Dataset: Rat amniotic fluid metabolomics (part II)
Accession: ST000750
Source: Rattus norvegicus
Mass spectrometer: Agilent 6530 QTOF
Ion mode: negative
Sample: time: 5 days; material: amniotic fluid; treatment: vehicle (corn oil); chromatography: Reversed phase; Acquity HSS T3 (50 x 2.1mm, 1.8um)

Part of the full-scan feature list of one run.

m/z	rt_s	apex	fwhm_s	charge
692.621	1652	2.8e3	7	-
184.910	1652	1.1e3	5	-
682.592	1653	3.2e3	8	1
225.800	1653	1.0e3	30	-
693.623	1654	1.2e3	8	-
137.893	1654	9.7e2	29	-
346.898	1654	8.9e2	26	-
215.918	1654	8.9e2	27	-
245.891	1654	1.4e3	9	-
207.922	1655	1.1e3	12	-
248.965	1656	1.7e3	26	-
222.840	1656	1.0e3	17	-
190.902	1656	9.5e2	10	-
260.901	1657	1.5e3	28	-
300.900	1657	9.9e2	13	3
184.906	1658	9.1e2	11	-
191.863	1658	1.9e3	7	-
328.891	1659	1.1e3	43	-
190.907	1661	8.8e2	5	-
219.838	1661	9.8e2	3	-
192.928	1664	1.2e3	42	-
219.835	1664	1.1e3	4	-
249.844	1665	1.8e3	60	-
271.837	1665	1.1e3	21	-
861.704	1666	1.1e3	4	-
291.790	1666	1.0e3	5	-
184.906	1666	1.1e3	6	-
945.640	1667	9.3e2	14	-
195.848	1667	1.3e3	8	-
189.915	1667	9.3e2	6	-
201.884	1668	3.0e3	46	-
849.664	1668	1.7e3	12	1
278.903	1668	9.7e2	7	-
197.809	1668	1.7e3	6	-
195.812	1668	1.5e3	10	-
291.787	1668	1.2e3	6	-
989.647	1668	9.9e2	11	1
165.895	1669	1.9e3	43	-
215.870	1669	1.0e3	15	-
352.917	1669	1.0e3	17	-
293.782	1669	9.5e2	22	-
207.920	1669	9.5e2	7	-
927.680	1669	1.8e3	11	-
199.805	1669	1.0e3	13	-
246.887	1669	9.5e2	3	-
248.966	1670	1.5e3	11	-
269.840	1670	1.3e3	27	-
159.947	1670	1.1e3	21	-
219.839	1670	1.0e3	14	-
169.835	1670	9.8e2	23	-
928.684	1671	1.2e3	11	-
779.568	1671	1.0e3	9	-
115.952	1672	1.4e3	12	-
372.900	1672	1.1e3	10	-
268.855	1672	1.1e3	15	-
271.836	1672	1.0e3	12	-
778.567	1673	1.7e3	7	-
115.921	1674	3.3e3	97	-
219.835	1674	1.0e3	10	-
232.913	1674	1.5e3	39	-
195.811	1674	1.0e3	5	-
215.872	1675	9.3e2	9	-
192.925	1676	9.3e2	7	-
222.841	1677	1.2e3	22	-
246.889	1678	9.6e2	13	-
115.954	1678	1.1e3	10	-
180.973	1678	9.1e2	78	-
171.138	1679	1.3e3	35	-
300.899	1679	1.0e3	6	-
195.846	1679	1.2e3	4	-
291.788	1679	9.0e2	20	-
137.895	1680	1.0e3	4	-
184.911	1680	9.8e2	5	-
440.892	1680	1.1e3	9	-
195.813	1680	9.9e2	9	-
352.917	1680	9.6e2	10	-
195.851	1680	9.4e2	8	-
190.904	1681	9.7e2	24	-
260.903	1682	1.5e3	7	-
231.872	1682	1.3e3	5	-
285.878	1682	1.6e3	80	-
328.890	1682	1.0e3	20	-
199.851	1683	2.0e3	85	-
246.888	1683	9.9e2	9	-
248.966	1683	1.4e3	11	-
270.854	1683	1.1e3	4	-
260.901	1684	1.4e3	10	-
225.797	1684	9.1e2	4	-
245.892	1684	1.2e3	36	-
227.201	1685	1.1e3	62	-
232.913	1686	1.5e3	25	-
195.844	1686	1.0e3	5	-
218.959	1687	1.8e3	69	-
189.916	1687	9.4e2	6	-
231.870	1687	1.6e3	89	-
189.909	1688	9.5e2	4	-
132.869	1689	2.4e3	122	-
346.900	1689	1.0e3	15	-
174.877	1689	9.0e2	10	-
138.898	1690	9.4e2	8	-
215.872	1690	8.9e2	19	-
289.831	1690	1.1e3	22	-
154.896	1690	9.3e2	15	-
417.241	1691	1.9e3	19	-
780.587	1691	1.3e3	4	1
271.835	1691	9.1e2	8	-
278.908	1693	1.0e3	7	-
201.884	1693	2.2e3	8	-
417.240	1694	1.9e3	25	1
766.565	1694	9.1e2	9	1
346.900	1694	9.8e2	25	-
184.906	1695	1.0e3	12	-
256.236	1695	9.9e2	63	-
175.960	1695	9.4e2	3	-
169.835	1695	9.3e2	27	-
328.893	1695	9.1e2	4	-
172.872	1697	9.4e2	10	-
352.917	1698	1.1e3	32	-
189.913	1699	1.3e3	20	-
195.851	1699	8.9e2	12	-
115.952	1700	9.4e2	6	-
268.859	1700	9.0e2	11	-
102.933	1701	3.8e3	9	-
369.239	1701	1.3e3	81	-
232.911	1702	1.2e3	3	-
378.915	1702	1.1e3	3	-
159.945	1702	1.0e3	17	-
473.283	1702	1.0e3	31	-
173.929	1703	2.2e3	5	-
137.894	1703	9.4e2	43	-
328.887	1703	8.9e2	7	-
289.831	1703	1.0e3	33	-
508.873	1704	9.2e2	46	-
102.938	1705	3.8e3	7	-
248.968	1705	1.5e3	6	-
246.888	1706	1.0e3	17	-
300.900	1706	9.5e2	45	-
271.835	1706	9.6e2	13	-
192.926	1707	9.2e2	6	-
278.902	1707	9.1e2	4	-
232.913	1708	1.4e3	10	-
207.924	1708	1.0e3	10	-
219.837	1709	1.0e3	37	-
190.902	1709	9.1e2	13	-
269.839	1710	9.0e2	34	-
201.885	1710	2.4e3	3	-
165.895	1711	1.7e3	23	-
249.845	1712	1.6e3	8	-
115.953	1712	9.7e2	8	-
256.237	1712	9.2e2	15	-
278.908	1712	1.1e3	3	-
227.201	1713	1.3e3	31	-
189.909	1714	8.9e2	4	-
102.934	1715	3.9e3	9	-
287.835	1715	1.3e3	32	-
172.870	1715	9.6e2	40	-
287.838	1716	1.1e3	10	-
158.893	1718	1.1e3	49	-
248.966	1719	1.4e3	58	-
189.914	1719	9.3e2	4	-
298.861	1720	1.1e3	64	-
159.945	1720	9.1e2	3	-
372.901	1720	1.2e3	57	-
508.874	1720	9.5e2	49	-
414.892	1721	1.2e3	4	-
278.904	1721	1.1e3	3	-
102.938	1723	3.8e3	7	-
189.916	1724	1.0e3	8	-
328.889	1724	9.1e2	60	-
219.837	1724	8.9e2	18	-
173.930	1725	2.0e3	6	-
102.933	1726	4.0e3	5	-
155.866	1726	1.3e3	42	-
159.947	1726	9.3e2	19	-
190.903	1727	1.0e3	8	-
372.904	1727	9.9e2	5	-
138.895	1728	1.0e3	13	-
207.924	1729	9.5e2	12	-
197.809	1730	9.2e2	50	-
222.845	1730	1.1e3	3	-
284.877	1732	4.6e3	5	-
352.919	1732	1.1e3	37	-
256.237	1732	8.9e2	21	-
246.886	1732	9.1e2	6	-
328.892	1734	9.4e2	4	-
287.837	1734	9.3e2	10	-
249.844	1736	1.4e3	42	-
190.903	1736	9.7e2	6	-
137.893	1736	9.5e2	10	-
227.202	1738	1.4e3	41	-
232.914	1739	1.5e3	43	-
414.888	1739	1.2e3	54	-
259.872	1740	1.4e3	69	-
189.917	1740	8.9e2	8	-
102.933	1740	3.7e3	11	-
102.953	1740	2.9e3	11	-
195.850	1741	9.3e2	12	-
489.275	1742	9.7e2	18	-
379.268	1743	1.9e3	125	-
544.845	1743	9.2e2	22	-
